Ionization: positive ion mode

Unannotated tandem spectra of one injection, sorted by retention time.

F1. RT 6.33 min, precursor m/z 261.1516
84.044 : 78, 84.051 : 30, 86.096 : 100, 87.104 : 14, 91.054 : 13, 94.068 : 11, 106.062 : 16, 106.069 : 17, 114.055 : 18, 118.069 : 9, 121.075 : 40, 130.053 : 37, 132.104 : 48, 132.122 : 17, 133.106 : 18, 136.950 : 12, 141.070 : 13, 142.047 : 10, 142.065 : 12, 148.990 : 12, 158.974 : 11, 159.971 : 30, 174.985 : 10, 175.084 : 20, 176.984 : 23, 177.002 : 12, 177.986 : 12, 179.001 : 10, 188.069 : 10, 198.113 : 57, 199.108 : 18, 199.116 : 19, 200.132 : 10, 218.097 : 12, 243.128 : 15, 244.116 : 34

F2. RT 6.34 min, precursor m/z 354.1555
107.059 : 24, 109.056 : 27, 110.069 : 28, 121.073 : 23, 127.028 : 30, 130.053 : 22, 154.061 : 25, 164.083 : 46, 164.104 : 20, 167.074 : 38, 171.085 : 27, 191.036 : 20, 198.075 : 20, 206.054 : 26, 206.109 : 27, 220.887 : 30, 225.103 : 100, 225.140 : 23, 242.069 : 22, 246.073 : 23, 261.075 : 30, 271.143 : 29, 274.070 : 23, 288.147 : 22, 288.773 : 25, 291.108 : 55, 292.099 : 27, 292.136 : 22, 293.152 : 20, 299.087 : 22, 307.160 : 21, 308.162 : 27, 324.135 : 25, 325.128 : 31, 337.111 : 20, 350.153 : 25

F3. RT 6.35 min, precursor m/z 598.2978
106.066 : 56, 129.064 : 63, 158.096 : 47, 193.010 : 54, 213.117 : 53, 219.101 : 63, 223.152 : 47, 227.138 : 51, 228.140 : 56, 231.098 : 54, 237.119 : 49, 241.115 : 66, 250.005 : 51, 250.124 : 53, 261.152 : 59, 276.083 : 61, 277.118 : 100, 278.137 : 54, 288.009 : 53, 305.112 : 53, 306.144 : 64, 335.920 : 56, 347.871 : 51, 374.347 : 56, 382.216 : 49, 395.945 : 66, 404.018 : 53, 423.500 : 59, 444.144 : 59, 487.696 : 53, 509.227 : 59, 555.565 : 49, 570.208 : 66, 573.181 : 63, 574.875 : 59, 598.304 : 59

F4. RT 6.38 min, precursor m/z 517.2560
91.054 : 4, 121.076 : 54, 130.054 : 4, 136.062 : 2, 150.052 : 2, 159.092 : 6, 166.085 : 2, 187.090 : 9, 188.091 : 4, 190.082 : 2, 232.108 : 33, 233.092 : 6, 233.112 : 5, 236.184 : 2, 241.919 : 2, 250.093 : 4, 250.118 : 100, 251.122 : 9, 251.137 : 2, 268.129 : 16, 278.056 : 2, 282.034 : 3, 301.166 : 2, 302.065 : 2, 305.020 : 2, 318.963 : 2, 345.997 : 2, 355.065 : 2, 362.103 : 2, 376.132 : 2, 388.194 : 3, 440.124 : 2, 455.939 : 2, 488.796 : 2, 499.230 : 4, 515.186 : 3

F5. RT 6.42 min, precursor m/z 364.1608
84.044 : 22, 85.027 : 18, 103.059 : 34, 106.068 : 15, 109.075 : 28, 120.081 : 26, 131.063 : 30, 135.093 : 24, 137.084 : 19, 144.082 : 25, 154.035 : 15, 154.088 : 30, 163.017 : 15, 172.076 : 100, 173.075 : 15, 174.076 : 15, 183.097 : 22, 196.087 : 18, 217.103 : 18, 218.078 : 43, 218.104 : 32, 219.087 : 56, 220.071 : 15, 224.049 : 20, 235.107 : 38, 247.109 : 15, 261.070 : 39, 282.914 : 15, 298.153 : 17, 302.115 : 37, 310.679 : 18, 321.143 : 17, 325.981 : 16, 346.128 : 22, 346.146 : 20, 364.157 : 35

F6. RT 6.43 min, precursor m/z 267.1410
83.984 : 11, 84.044 : 23, 93.070 : 20, 103.050 : 28, 103.058 : 33, 119.084 : 15, 121.065 : 100, 121.077 : 25, 122.067 : 10, 122.972 : 13, 130.051 : 21, 130.104 : 11, 131.098 : 10, 135.092 : 11, 136.062 : 13, 136.073 : 14, 136.955 : 21, 137.960 : 12, 138.091 : 20, 145.960 : 16, 163.080 : 10, 169.085 : 10, 179.978 : 11, 183.061 : 11, 189.102 : 11, 190.807 : 11, 190.957 : 12, 192.089 : 11, 204.115 : 26, 208.145 : 10, 210.104 : 10, 214.926 : 10, 217.924 : 11, 226.096 : 12, 250.107 : 66, 251.168 : 11

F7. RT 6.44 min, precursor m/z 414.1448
111.028 : 18, 123.025 : 15, 127.087 : 12, 136.064 : 48, 147.025 : 11, 154.065 : 12, 162.043 : 45, 162.069 : 18, 164.050 : 22, 178.083 : 12, 192.118 : 13, 213.121 : 11, 222.782 : 12, 224.100 : 12, 233.101 : 11, 250.055 : 100, 251.052 : 11, 262.968 : 12, 266.133 : 14, 267.066 : 33, 267.079 : 85, 267.098 : 44, 268.069 : 25, 268.087 : 23, 269.055 : 12, 281.100 : 67, 293.108 : 26, 294.080 : 19, 311.073 : 18, 321.087 : 32, 322.096 : 25, 337.144 : 17, 383.282 : 12, 396.126 : 22, 397.088 : 11, 412.200 : 18

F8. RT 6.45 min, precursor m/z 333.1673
84.041 : 8, 87.043 : 9, 92.050 : 9, 109.104 : 7, 118.055 : 10, 120.046 : 7, 120.967 : 7, 130.048 : 26, 131.059 : 9, 135.939 : 7, 143.067 : 15, 145.073 : 100, 146.079 : 8, 147.044 : 7, 165.072 : 8, 169.076 : 57, 170.087 : 16, 171.111 : 7, 174.072 : 8, 187.087 : 65, 188.089 : 7, 188.921 : 7, 196.055 : 7, 203.092 : 7, 204.117 : 25, 211.146 : 8, 219.126 : 9, 230.995 : 9, 242.036 : 8, 261.040 : 8, 263.169 : 7, 284.182 : 9, 302.084 : 7, 315.151 : 12, 321.193 : 8, 331.117 : 7

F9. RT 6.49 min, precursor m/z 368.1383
91.056 : 26, 105.045 : 8, 106.065 : 44, 107.068 : 8, 118.068 : 11, 128.045 : 10, 128.048 : 15, 130.064 : 11, 134.062 : 18, 143.073 : 8, 144.043 : 8, 147.092 : 18, 148.087 : 14, 151.086 : 11, 158.060 : 12, 160.043 : 39, 161.039 : 10, 174.058 : 32, 175.086 : 55, 189.065 : 45, 219.070 : 10, 219.074 : 14, 254.100 : 8, 261.105 : 20, 262.088 : 15, 263.130 : 8, 272.188 : 8, 279.120 : 26, 307.039 : 9, 307.092 : 13, 307.113 : 67, 307.152 : 9, 323.201 : 8, 324.136 : 100, 325.139 : 11, 351.101 : 9

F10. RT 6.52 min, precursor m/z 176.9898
74.013 : 18, 88.953 : 59, 102.971 : 79, 103.939 : 100, 117.947 : 65, 120.085 : 85, 121.046 : 94, 125.001 : 79, 135.082 : 85, 137.112 : 53, 160.075 : 59, 161.133 : 47, 169.982 : 88, 175.028 : 32

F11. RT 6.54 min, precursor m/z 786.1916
117.056 : 7, 136.062 : 33, 151.087 : 7, 169.069 : 7, 190.053 : 7, 206.996 : 7, 232.120 : 7, 250.094 : 12, 279.088 : 8, 301.148 : 7, 308.197 : 8, 348.072 : 93, 348.105 : 13, 355.091 : 7, 359.141 : 19, 396.972 : 7, 421.092 : 19, 436.087 : 7, 439.095 : 100, 440.089 : 12, 440.114 : 13, 454.192 : 7, 461.046 : 7, 462.082 : 7, 508.591 : 7, 540.991 : 8, 583.429 : 8, 641.455 : 7, 643.100 : 7, 696.737 : 8, 708.150 : 7, 723.620 : 7, 739.386 : 7, 740.360 : 7, 769.957 : 9, 786.188 : 19

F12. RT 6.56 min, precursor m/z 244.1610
83.047 : 13, 84.081 : 4, 85.028 : 100, 85.040 : 13, 85.083 : 3, 86.036 : 11, 96.079 : 3, 101.060 : 6, 111.042 : 3, 115.036 : 4, 118.085 : 3, 120.986 : 3, 130.053 : 4, 130.064 : 3, 131.066 : 3, 137.062 : 5, 144.102 : 17, 146.068 : 3, 151.047 : 4, 152.074 : 3, 158.073 : 3, 161.014 : 4, 161.137 : 3, 174.005 : 3, 178.996 : 3, 185.080 : 35, 186.083 : 7, 190.964 : 3, 193.990 : 3, 200.125 : 4, 201.124 : 4, 218.998 : 7, 224.089 : 4, 226.163 : 4, 237.002 : 4, 242.100 : 3

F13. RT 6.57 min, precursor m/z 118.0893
74.092 : 2, 91.061 : 12, 105.040 : 26, 118.086 : 100

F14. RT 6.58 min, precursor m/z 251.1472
79.048 : 4, 79.054 : 4, 86.061 : 10, 93.067 : 3, 93.073 : 3, 103.055 : 38, 104.057 : 5, 105.069 : 2, 107.047 : 5, 120.081 : 59, 121.081 : 12, 125.004 : 3, 128.052 : 13, 128.057 : 15, 128.059 : 10, 130.063 : 5, 131.047 : 21, 146.062 : 16, 149.060 : 4, 166.085 : 13, 166.098 : 3, 185.032 : 2, 186.025 : 2, 188.107 : 100, 188.120 : 16, 188.136 : 6, 189.112 : 13, 203.168 : 2, 204.068 : 15, 232.110 : 4, 234.112 : 78, 234.147 : 4, 234.171 : 3, 235.113 : 13, 235.179 : 3, 251.145 : 4

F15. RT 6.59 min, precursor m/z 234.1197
90.955 : 14, 97.004 : 18, 102.981 : 17, 103.054 : 20, 107.047 : 16, 107.082 : 17, 111.116 : 13, 122.101 : 15, 122.994 : 13, 125.000 : 49, 128.064 : 42, 129.069 : 17, 133.061 : 17, 144.078 : 17, 145.087 : 18, 148.089 : 16, 149.133 : 16, 160.108 : 20, 163.074 : 14, 171.065 : 16, 175.020 : 14, 175.081 : 14, 176.059 : 18, 183.088 : 17, 188.007 : 14, 188.106 : 100, 189.109 : 28, 195.057 : 18, 201.033 : 18, 216.082 : 13, 216.172 : 14, 220.108 : 14, 231.019 : 15, 231.997 : 16, 232.071 : 15, 232.097 : 15

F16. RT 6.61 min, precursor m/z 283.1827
89.060 : 100, 95.007 : 26, 104.048 : 34, 115.967 : 24, 133.085 : 60, 137.073 : 22, 139.035 : 25, 139.977 : 26, 141.091 : 50, 151.032 : 22, 154.095 : 29, 157.000 : 60, 163.051 : 23, 165.078 : 26, 165.102 : 27, 167.029 : 27, 175.150 : 26, 181.033 : 24, 187.049 : 26, 187.963 : 25, 193.010 : 24, 198.066 : 25, 199.043 : 36, 199.102 : 31, 219.042 : 23, 221.104 : 29, 222.147 : 26, 223.061 : 24, 238.165 : 24, 239.153 : 26, 241.087 : 26, 243.066 : 34, 246.005 : 24, 262.127 : 23, 270.028 : 25, 279.073 : 28

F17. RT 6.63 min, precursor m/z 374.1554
84.080 : 13, 85.082 : 13, 129.103 : 15, 152.057 : 9, 156.076 : 10, 167.073 : 56, 168.079 : 24, 179.076 : 9, 180.080 : 100, 180.094 : 23, 181.085 : 27, 182.096 : 29, 192.082 : 12, 193.079 : 9, 193.084 : 14, 197.109 : 10, 210.090 : 48, 211.093 : 23, 211.108 : 13, 212.095 : 25, 213.098 : 10, 227.118 : 42, 227.131 : 15, 228.104 : 9, 228.122 : 9, 229.117 : 14, 242.102 : 58, 242.184 : 18, 243.111 : 14, 258.106 : 10, 269.068 : 11, 356.161 : 83, 356.206 : 9, 357.156 : 12, 357.173 : 10, 372.188 : 12

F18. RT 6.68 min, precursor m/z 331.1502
94.061 : 6, 103.056 : 12, 105.951 : 6, 113.016 : 6, 130.067 : 14, 131.061 : 6, 139.059 : 7, 146.058 : 11, 151.976 : 6, 154.084 : 6, 155.121 : 6, 157.074 : 23, 158.081 : 11, 166.014 : 7, 184.075 : 7, 185.072 : 100, 185.099 : 8, 185.207 : 6, 186.082 : 28, 186.096 : 9, 188.929 : 9, 195.092 : 6, 196.076 : 6, 202.031 : 6, 202.095 : 16, 203.944 : 7, 205.947 : 6, 207.075 : 6, 227.105 : 6, 241.051 : 6, 256.975 : 6, 293.118 : 6, 307.906 : 7, 313.040 : 10, 314.124 : 7, 320.187 : 8

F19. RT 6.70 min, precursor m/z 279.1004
79.056 : 8, 136.952 : 18, 149.023 : 100, 149.040 : 16, 150.031 : 9, 150.966 : 8, 153.068 : 8, 153.949 : 13, 153.959 : 13, 154.077 : 12, 161.107 : 8, 163.974 : 10, 167.043 : 8, 170.030 : 8, 173.053 : 9, 176.985 : 48, 178.992 : 13, 179.004 : 18, 183.034 : 10, 184.035 : 11, 193.115 : 10, 194.989 : 9, 195.001 : 27, 195.018 : 9, 195.997 : 9, 200.001 : 16, 203.009 : 12, 207.104 : 12, 219.057 : 43, 219.069 : 18, 220.065 : 13, 221.012 : 14, 223.022 : 11, 235.118 : 8, 236.036 : 19, 238.054 : 18

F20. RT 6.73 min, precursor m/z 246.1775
84.080 : 8, 85.028 : 100, 86.096 : 4, 90.907 : 3, 91.051 : 3, 111.045 : 2, 114.058 : 3, 114.957 : 3, 116.056 : 3, 116.066 : 4, 124.102 : 4, 128.066 : 4, 128.104 : 4, 133.049 : 3, 133.976 : 3, 141.960 : 4, 144.109 : 3, 148.104 : 4, 148.985 : 3, 155.979 : 3, 163.047 : 4, 169.065 : 3, 183.090 : 3, 184.083 : 5, 185.099 : 3, 187.096 : 41, 187.112 : 9, 187.963 : 3, 188.099 : 5, 188.116 : 4, 191.141 : 5, 196.943 : 3, 198.983 : 2, 202.109 : 4, 202.144 : 3, 224.238 : 3

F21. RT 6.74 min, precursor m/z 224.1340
77.040 : 13, 78.048 : 8, 79.054 : 7, 80.050 : 8, 91.054 : 59, 93.068 : 54, 93.087 : 7, 95.050 : 18, 102.050 : 7, 103.052 : 11, 105.042 : 9, 107.058 : 7, 117.053 : 9, 118.064 : 6, 119.049 : 8, 119.075 : 7, 119.085 : 8, 120.053 : 7, 121.067 : 23, 121.081 : 9, 132.079 : 7, 136.062 : 7, 137.096 : 7, 145.067 : 11, 146.071 : 6, 163.079 : 13, 165.054 : 100, 166.055 : 19, 166.069 : 7, 177.102 : 7, 179.125 : 7, 186.079 : 7, 200.970 : 7, 205.007 : 6, 205.094 : 11, 224.130 : 92

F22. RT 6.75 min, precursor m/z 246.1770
84.089 : 2, 85.028 : 100, 86.030 : 4, 86.098 : 4, 87.024 : 2, 90.943 : 2, 94.942 : 2, 95.087 : 2, 106.044 : 2, 120.960 : 2, 130.048 : 2, 142.033 : 2, 142.049 : 3, 143.033 : 2, 144.025 : 2, 163.086 : 2, 163.910 : 3, 165.033 : 2, 165.992 : 2, 170.052 : 2, 175.150 : 2, 179.969 : 4, 180.998 : 2, 187.099 : 24, 187.128 : 3, 188.100 : 4, 191.021 : 3, 193.988 : 2, 194.058 : 2, 201.151 : 2, 201.983 : 2, 205.034 : 2, 205.064 : 3, 211.968 : 3, 224.073 : 2, 244.220 : 2

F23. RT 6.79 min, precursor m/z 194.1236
90.043 : 8, 91.057 : 7, 105.036 : 7, 105.069 : 31, 105.122 : 2, 107.048 : 43, 108.052 : 5, 108.917 : 2, 119.961 : 6, 123.965 : 7, 133.065 : 34, 135.045 : 100, 135.066 : 6, 135.135 : 3, 136.010 : 3, 136.035 : 7, 138.066 : 13, 140.951 : 13, 142.069 : 7, 144.985 : 10, 146.963 : 7, 147.985 : 7, 149.017 : 8, 153.014 : 7, 167.047 : 6, 175.012 : 7, 178.083 : 5, 192.145 : 18

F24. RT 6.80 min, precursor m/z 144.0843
84.877 : 8, 90.946 : 20, 91.053 : 19, 113.963 : 19, 118.065 : 18, 119.949 : 12, 126.961 : 20, 126.970 : 14, 141.055 : 15, 142.069 : 9, 144.083 : 100

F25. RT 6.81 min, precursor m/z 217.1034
91.054 : 14, 93.069 : 12, 100.083 : 12, 120.056 : 13, 124.947 : 14, 127.083 : 16, 128.055 : 11, 129.058 : 11, 131.001 : 14, 132.994 : 22, 133.952 : 11, 133.990 : 12, 134.061 : 11, 141.960 : 11, 144.081 : 100, 144.093 : 30, 144.095 : 25, 145.086 : 22, 148.989 : 52, 149.992 : 16, 150.007 : 12, 152.986 : 13, 156.097 : 11, 162.968 : 15, 165.988 : 13, 166.977 : 13, 167.072 : 17, 169.076 : 27, 171.087 : 11, 176.986 : 39, 177.039 : 12, 177.975 : 12, 182.087 : 13, 194.987 : 11, 199.104 : 12, 199.998 : 22

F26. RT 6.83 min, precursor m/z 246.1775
85.029 : 100, 85.064 : 1, 86.032 : 5, 86.094 : 1, 129.082 : 1, 144.102 : 7, 187.097 : 34, 188.101 : 4

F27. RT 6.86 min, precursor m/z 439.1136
98.060 : 55, 99.048 : 55, 111.042 : 50, 156.082 : 52, 159.089 : 93, 177.029 : 50, 181.058 : 57, 184.173 : 53, 195.049 : 59, 198.073 : 55, 198.103 : 76, 201.105 : 53, 211.106 : 55, 214.095 : 59, 229.091 : 78, 259.132 : 52, 263.139 : 57, 267.909 : 52, 271.908 : 53, 278.127 : 50, 285.100 : 100, 289.140 : 57, 316.096 : 64, 334.095 : 98, 341.127 : 71, 341.145 : 57, 342.090 : 59, 352.099 : 78, 360.989 : 53, 394.894 : 72, 396.245 : 90, 397.848 : 53, 404.080 : 52, 421.122 : 59, 422.194 : 74, 437.257 : 52

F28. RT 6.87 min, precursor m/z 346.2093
92.047 : 21, 118.087 : 21, 121.029 : 20, 128.060 : 20, 132.099 : 44, 134.089 : 20, 135.078 : 21, 136.064 : 54, 152.056 : 21, 177.118 : 21, 183.012 : 26, 184.092 : 22, 185.101 : 25, 198.081 : 65, 198.140 : 20, 199.052 : 20, 199.100 : 21, 200.127 : 100, 201.035 : 22, 202.103 : 26, 206.147 : 23, 217.156 : 56, 227.092 : 25, 241.058 : 20, 255.922 : 28, 262.916 : 20, 264.188 : 21, 283.173 : 33, 292.943 : 21, 306.216 : 29, 317.142 : 27, 327.204 : 20, 328.208 : 30, 335.065 : 21, 339.973 : 25, 344.121 : 39

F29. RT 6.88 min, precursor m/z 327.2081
80.048 : 37, 98.061 : 37, 122.094 : 39, 135.053 : 66, 136.076 : 46, 148.989 : 38, 149.104 : 45, 154.092 : 37, 185.105 : 39, 185.956 : 42, 186.100 : 41, 187.068 : 35, 190.127 : 37, 192.120 : 38, 204.959 : 39, 205.914 : 42, 209.100 : 43, 222.981 : 39, 232.891 : 37, 243.037 : 43, 255.009 : 42, 257.051 : 37, 264.089 : 38, 265.105 : 38, 265.146 : 51, 266.078 : 38, 266.115 : 39, 280.159 : 100, 281.135 : 46, 281.172 : 91, 282.170 : 47, 283.189 : 39, 285.891 : 41, 291.067 : 42, 292.081 : 42, 312.092 : 51

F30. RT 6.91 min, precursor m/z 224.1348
85.027 : 5, 85.049 : 4, 88.047 : 4, 89.036 : 5, 90.043 : 5, 91.053 : 27, 92.060 : 8, 92.072 : 5, 92.904 : 5, 93.071 : 39, 93.079 : 14, 94.079 : 4, 103.053 : 4, 104.055 : 5, 107.047 : 5, 108.056 : 4, 119.053 : 13, 121.065 : 24, 122.069 : 6, 125.966 : 4, 133.075 : 4, 138.035 : 5, 139.073 : 5, 142.029 : 6, 145.064 : 9, 150.012 : 4, 153.065 : 4, 157.070 : 4, 162.090 : 5, 163.080 : 4, 165.053 : 100, 165.088 : 5, 166.055 : 15, 184.955 : 4, 187.028 : 7, 210.168 : 4

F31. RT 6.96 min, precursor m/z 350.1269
79.054 : 6, 86.008 : 2, 91.055 : 8, 92.059 : 2, 106.066 : 100, 107.069 : 7, 114.001 : 9, 114.037 : 9, 118.040 : 2, 118.064 : 13, 119.048 : 1, 121.010 : 2, 135.028 : 2, 137.071 : 2, 146.058 : 5, 147.027 : 3, 160.043 : 31, 160.066 : 2, 161.045 : 6, 162.038 : 4, 164.054 : 13, 165.063 : 5, 174.055 : 32, 174.080 : 3, 175.059 : 3, 192.048 : 47, 192.081 : 2, 193.054 : 6, 194.043 : 3, 211.071 : 10, 212.075 : 2, 215.052 : 3, 218.024 : 2, 259.091 : 5, 305.098 : 4, 333.086 : 3

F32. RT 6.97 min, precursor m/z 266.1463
79.050 : 4, 85.029 : 100, 85.053 : 4, 97.029 : 5, 99.070 : 4, 105.034 : 11, 108.046 : 3, 117.051 : 3, 120.043 : 3, 121.078 : 4, 129.081 : 7, 132.100 : 3, 133.042 : 3, 144.096 : 9, 147.093 : 6, 149.028 : 4, 159.074 : 3, 162.970 : 4, 163.125 : 4, 164.029 : 3, 164.964 : 3, 167.946 : 4, 175.117 : 3, 182.987 : 4, 194.135 : 4, 195.017 : 3, 198.062 : 4, 201.096 : 3, 207.065 : 58, 208.072 : 7, 208.084 : 6, 224.928 : 4, 229.975 : 3, 241.984 : 3, 250.116 : 3, 266.143 : 34

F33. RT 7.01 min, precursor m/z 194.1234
77.042 : 12, 78.909 : 7, 81.047 : 12, 89.041 : 14, 94.042 : 15, 100.028 : 10, 104.979 : 4, 105.069 : 10, 105.081 : 22, 107.051 : 57, 107.092 : 6, 107.106 : 8, 108.021 : 4, 108.054 : 12, 111.081 : 12, 119.954 : 12, 120.957 : 8, 125.004 : 23, 133.066 : 44, 134.066 : 8, 134.069 : 11, 134.092 : 11, 135.043 : 100, 135.140 : 13, 138.066 : 13, 138.999 : 3, 152.967 : 4, 174.110 : 11, 175.910 : 5, 188.926 : 11, 191.082 : 14, 191.209 : 4, 192.167 : 12

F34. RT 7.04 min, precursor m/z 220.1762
90.956 : 11, 102.972 : 11, 103.053 : 12, 108.963 : 10, 120.044 : 13, 125.002 : 8, 125.963 : 10, 126.837 : 11, 130.943 : 11, 130.980 : 11, 133.010 : 13, 133.952 : 12, 134.977 : 11, 135.047 : 23, 135.066 : 13, 136.951 : 6, 136.980 : 10, 136.992 : 10, 143.082 : 9, 147.974 : 13, 147.985 : 10, 148.988 : 21, 150.007 : 9, 156.946 : 7, 161.097 : 100, 161.127 : 15, 162.098 : 10, 163.042 : 23, 163.084 : 9, 175.044 : 13, 176.986 : 11, 177.985 : 11, 178.091 : 12, 189.001 : 13, 194.998 : 12, 205.115 : 8

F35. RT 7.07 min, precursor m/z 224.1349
77.039 : 5, 79.054 : 14, 81.034 : 15, 91.055 : 62, 93.069 : 51, 95.049 : 18, 96.937 : 6, 101.043 : 7, 103.040 : 6, 103.056 : 5, 108.060 : 7, 115.051 : 5, 119.051 : 42, 119.087 : 7, 119.105 : 6, 120.060 : 7, 120.085 : 8, 121.064 : 61, 122.070 : 19, 127.054 : 8, 129.977 : 5, 136.046 : 7, 143.117 : 6, 148.977 : 5, 151.023 : 5, 152.018 : 6, 164.076 : 9, 165.055 : 100, 165.076 : 13, 166.057 : 6, 166.087 : 7, 170.052 : 6, 171.093 : 5, 189.050 : 8, 206.078 : 8, 207.110 : 6

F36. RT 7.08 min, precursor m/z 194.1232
82.943 : 12, 89.039 : 22, 93.063 : 15, 93.100 : 5, 96.964 : 3, 103.056 : 11, 105.070 : 45, 106.080 : 16, 107.048 : 83, 108.057 : 17, 112.954 : 14, 122.040 : 9, 124.999 : 24, 133.065 : 25, 133.086 : 11, 134.071 : 24, 135.043 : 100, 135.054 : 24, 135.153 : 15, 135.174 : 4, 135.933 : 13, 136.045 : 43, 138.100 : 10, 143.926 : 14, 146.068 : 14, 151.021 : 12, 153.031 : 17, 165.104 : 18, 168.987 : 15, 180.212 : 4, 192.133 : 27, 194.126 : 55

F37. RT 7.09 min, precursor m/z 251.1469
79.052 : 9, 84.044 : 8, 93.057 : 5, 95.086 : 4, 103.054 : 5, 105.030 : 4, 105.071 : 100, 105.095 : 7, 106.072 : 7, 108.959 : 8, 117.069 : 5, 117.079 : 4, 122.095 : 26, 122.104 : 7, 123.103 : 5, 130.049 : 8, 136.094 : 5, 150.976 : 5, 160.095 : 5, 162.970 : 4, 169.139 : 4, 179.082 : 5, 186.146 : 4, 193.081 : 5, 194.111 : 4, 201.068 : 5, 203.878 : 5, 204.112 : 4, 205.136 : 17, 206.133 : 4, 209.085 : 4, 232.074 : 6, 234.094 : 10, 234.113 : 45, 235.113 : 4, 235.161 : 7

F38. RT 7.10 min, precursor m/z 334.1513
81.033 : 4, 93.046 : 4, 117.057 : 5, 118.065 : 9, 118.073 : 5, 137.996 : 4, 142.077 : 4, 143.071 : 7, 144.081 : 7, 145.078 : 4, 146.059 : 29, 159.094 : 14, 170.060 : 4, 171.053 : 3, 173.985 : 4, 176.093 : 5, 183.992 : 4, 185.068 : 4, 186.114 : 4, 188.071 : 100, 188.097 : 4, 205.097 : 13, 223.018 : 3, 226.091 : 5, 226.108 : 4, 228.064 : 4, 241.969 : 4, 253.888 : 4, 263.140 : 4, 263.154 : 4, 270.127 : 8, 278.917 : 3, 284.928 : 3, 288.708 : 4, 296.022 : 5, 297.147 : 3

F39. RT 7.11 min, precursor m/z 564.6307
86.096 : 63, 110.072 : 52, 123.059 : 15, 129.066 : 13, 143.116 : 34, 145.064 : 21, 152.108 : 13, 153.063 : 18, 162.102 : 18, 166.064 : 13, 171.111 : 18, 185.126 : 32, 189.084 : 15, 197.129 : 12, 198.086 : 82, 207.129 : 21, 209.103 : 30, 216.099 : 100, 216.115 : 16, 217.087 : 13, 217.104 : 12, 235.119 : 69, 236.125 : 16, 238.120 : 16, 254.141 : 15, 254.145 : 20, 270.142 : 14, 301.190 : 59, 329.175 : 44, 329.179 : 41, 330.197 : 12, 337.156 : 22, 418.248 : 15, 486.259 : 30, 493.257 : 16, 516.934 : 21

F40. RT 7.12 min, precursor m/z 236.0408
85.947 : 22, 90.948 : 26, 91.054 : 31, 103.058 : 27, 105.034 : 27, 106.068 : 46, 106.995 : 28, 118.935 : 19, 119.049 : 29, 121.071 : 44, 121.112 : 28, 125.001 : 100, 129.970 : 26, 131.049 : 35, 137.101 : 21, 148.104 : 21, 149.063 : 28, 150.091 : 22, 152.997 : 49, 154.095 : 28, 165.068 : 23, 167.023 : 20, 172.016 : 22, 175.012 : 32, 175.024 : 25, 175.075 : 26, 176.984 : 54, 177.098 : 25, 186.056 : 24, 188.146 : 28, 194.993 : 26, 197.012 : 30, 208.934 : 26, 216.113 : 92, 228.966 : 20, 234.149 : 43
